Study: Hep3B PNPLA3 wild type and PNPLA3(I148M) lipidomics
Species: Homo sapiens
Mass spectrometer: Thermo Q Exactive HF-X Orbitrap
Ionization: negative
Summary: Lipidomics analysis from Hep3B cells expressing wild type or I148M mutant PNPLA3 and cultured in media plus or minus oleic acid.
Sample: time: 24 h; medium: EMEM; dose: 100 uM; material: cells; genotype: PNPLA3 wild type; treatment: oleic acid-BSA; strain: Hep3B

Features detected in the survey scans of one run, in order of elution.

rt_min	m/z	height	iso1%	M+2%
3.20	438.299	5.3e4	33	-
3.23	271.228	1.1e5	14	-
3.23	494.325	5.1e4	28	-
3.23	524.300	4.0e4	27	-
3.25	537.320	6.0e4	29	-
3.26	466.294	1.6e5	27	-
3.28	462.299	4.2e4	24	-
3.31	552.367	4.3e4	35	-
3.33	580.362	4.1e4	35	-
3.49	327.233	1.4e5	28	-
3.49	297.244	5.6e4	20	-
3.68	353.143	7.3e4	-	-
3.68	398.140	4.4e4	-	-
3.69	348.954	5.1e4	-	-
3.71	368.961	6.3e4	-	-
3.79	384.935	2.0e5	7	-
3.79	271.016	1.5e5	10	-
3.79	253.217	1.1e5	23	-
3.80	303.233	2.3e5	19	-
3.83	443.262	7.6e4	-	-
3.83	375.275	7.3e4	23	-
3.85	694.430	9.7e4	-	-
3.91	721.449	4.8e4	-	-
3.91	695.434	4.5e4	-	-
3.92	231.985	4.1e4	-	-
3.95	704.337	1.2e5	25	-
3.95	834.295	5.9e4	-	-
3.95	766.307	5.0e4	-	-
3.97	720.446	1.0e5	-	-
3.97	772.324	8.5e4	-	-
3.97	698.320	8.3e4	-	-
3.97	299.919	6.6e4	-	-
3.97	344.979	5.1e4	-	-
3.98	636.349	3.8e5	31	8
3.98	214.488	1.1e5	-	-
3.98	1091.726	8.6e4	62	-
3.98	568.110	6.5e4	84	-
3.98	280.983	4.0e4	-	-
3.98	302.829	3.9e4	-	-
4.00	283.265	7.4e4	-	-
4.00	568.603	6.3e4	-	-
4.00	407.169	4.5e4	-	-
4.00	840.311	4.2e4	-	-
4.00	227.092	3.9e4	-	-
4.01	293.176	1.8e5	-	-
4.01	513.285	5.4e4	-	-
4.01	285.207	4.1e4	-	-
4.03	329.249	1.4e5	21	-
4.03	473.282	1.2e5	-	-
4.03	610.267	4.6e4	-	-
4.03	455.318	4.5e4	-	-
4.03	616.284	4.2e4	-	-
4.04	548.297	1.9e5	25	-
4.04	429.282	1.6e5	22	-
4.04	455.282	1.4e5	-	-
4.04	719.565	1.3e5	42	-
4.04	391.262	1.1e5	-	-
4.04	236.105	5.1e4	-	-
4.04	534.356	4.7e4	-	-
4.04	221.154	4.6e4	-	-
4.04	500.207	4.6e4	-	-
4.04	262.075	4.1e4	-	-
4.04	564.433	3.9e4	-	-
4.06	279.233	1.2e5	-	-
4.06	207.088	7.3e4	-	-
4.06	632.393	6.2e4	-	-
4.06	313.238	5.6e4	-	-
4.06	428.286	5.3e4	-	-
4.06	1003.673	4.6e4	-	-
4.06	418.281	4.1e4	-	-
4.07	232.986	3.6e5	-	-
4.07	264.934	7.4e4	-	-
4.12	348.954	4.4e4	-	-
4.14	210.969	4.8e4	-	-
4.33	828.406	5.6e4	41	14
4.51	582.378	7.7e4	29	10
4.72	552.367	8.8e4	28	-
4.81	464.314	2.2e5	24	-
4.86	228.905	9.6e4	-	-
4.91	554.383	9.6e4	33	-
4.94	582.378	1.6e5	34	8
4.94	466.330	6.2e4	28	-
4.94	299.259	5.0e4	25	-
5.08	222.878	4.7e4	-	-
5.17	635.417	8.6e4	45	-
5.23	400.156	7.1e4	24	-
5.23	214.488	4.2e4	-	-
5.25	249.978	2.5e5	-	-
5.25	232.931	4.3e4	-	-
5.28	355.158	1.6e5	24	-
5.28	212.881	5.6e4	-	-
5.30	255.233	2.5e5	19	-
5.31	371.153	8.4e4	-	-
5.33	233.930	6.9e4	-	-
5.36	407.169	4.7e4	-	-
5.37	207.931	6.8e4	-	-
5.37	242.994	6.0e4	-	-
5.37	699.605	4.9e4	-	-
5.37	236.929	4.7e4	-	-
5.37	239.128	4.3e4	-	-
5.37	830.595	4.1e4	-	-
5.37	295.228	4.0e4	-	-
5.39	210.884	7.6e4	-	-
5.39	766.621	7.4e4	-	-
5.39	857.596	5.5e4	-	-
5.39	827.517	5.0e4	-	-
5.39	262.075	4.8e4	-	-
5.39	299.259	4.6e4	-	-
5.39	242.176	4.4e4	-	-
5.39	277.145	4.2e4	-	-
5.39	211.097	4.2e4	-	-
5.39	527.338	4.0e4	-	-
5.40	861.593	2.5e5	-	-
5.40	508.876	1.2e5	-	-
5.40	409.311	8.9e4	-	-
5.40	294.179	7.0e4	-	-
5.40	344.979	5.1e4	-	-
5.40	686.838	4.6e4	-	-
5.40	227.092	4.2e4	-	-
5.42	839.619	2.2e5	76	-
5.42	829.592	8.7e4	-	-
5.42	758.588	7.3e4	-	-
5.42	424.911	7.2e4	-	-
5.42	333.095	4.8e4	-	-
5.42	427.173	4.5e4	-	-
5.43	264.934	2.2e5	-	-
5.43	588.898	9.8e4	-	-
5.43	474.286	7.5e4	-	-
5.43	482.876	7.2e4	-	-
5.43	530.867	6.2e4	-	-
5.43	650.868	6.2e4	-	-
5.43	329.233	4.3e4	-	-
5.43	227.981	4.0e4	-	-
5.43	341.161	4.0e4	-	-
5.45	316.948	3.6e5	-	-
5.45	582.880	1.5e5	-	-
5.45	452.923	1.4e5	-	-
5.45	440.888	1.3e5	-	-
5.45	520.910	1.1e5	-	-
5.45	288.936	9.6e4	-	-
5.45	300.975	8.7e4	-	-
5.45	430.930	6.6e4	-	-
5.45	598.855	6.2e4	-	-
5.45	492.899	6.2e4	-	-
5.45	462.880	6.1e4	-	-
5.45	203.060	6.0e4	-	-
5.45	239.092	5.8e4	-	-
5.45	400.909	5.3e4	-	-
5.45	745.570	5.1e4	-	-
5.45	624.869	4.4e4	-	-
5.45	556.881	4.3e4	-	-
5.46	378.918	3.2e5	-	-
5.46	304.914	1.7e5	-	-
5.46	297.153	1.3e5	-	-
5.46	362.942	9.3e4	-	-
5.46	372.901	9.2e4	-	-
5.46	368.961	8.8e4	-	-
5.46	313.238	8.3e4	-	-
5.46	236.105	7.4e4	-	-
5.46	550.864	7.2e4	-	-
5.46	566.905	6.5e4	-	-
5.46	723.626	6.2e4	-	-
5.46	302.830	5.3e4	-	-
5.46	271.228	5.2e4	-	-
5.46	468.897	5.1e4	-	-
5.46	488.893	5.0e4	-	-
5.46	356.924	4.8e4	-	-
5.46	313.165	4.0e4	-	-
5.48	231.931	3.8e5	-	-
5.48	232.986	3.6e5	-	-
5.48	293.176	3.1e5	-	-
5.48	271.016	2.8e5	-	-
5.48	446.906	2.5e5	-	-
5.48	310.931	2.4e5	-	-
5.48	349.236	2.4e5	-	-
5.48	242.943	2.2e5	-	-
5.48	481.332	2.1e5	48	-
5.48	811.582	2.0e5	63	-
5.48	294.950	1.6e5	-	-
5.48	426.171	1.6e5	-	-
5.48	299.919	1.5e5	-	-
5.48	662.422	1.5e5	-	-
5.48	417.223	1.2e5	-	-
5.48	760.586	1.0e5	36	-
5.48	459.129	9.2e4	-	-
5.48	221.154	8.8e4	-	-
5.48	411.206	8.6e4	-	-
5.48	265.148	7.3e4	-	-
5.48	585.486	7.1e4	-	-
5.48	637.432	6.8e4	-	-
5.48	312.172	6.1e4	-	-
5.48	560.886	5.8e4	-	-
5.48	204.970	5.4e4	-	-
5.48	297.162	5.4e4	-	-
5.48	285.207	5.1e4	-	-
5.48	462.322	4.9e4	-	-
5.48	536.884	4.7e4	-	-
5.48	298.957	4.4e4	-	-
5.48	332.922	4.3e4	-	-
5.48	466.900	4.3e4	-	-
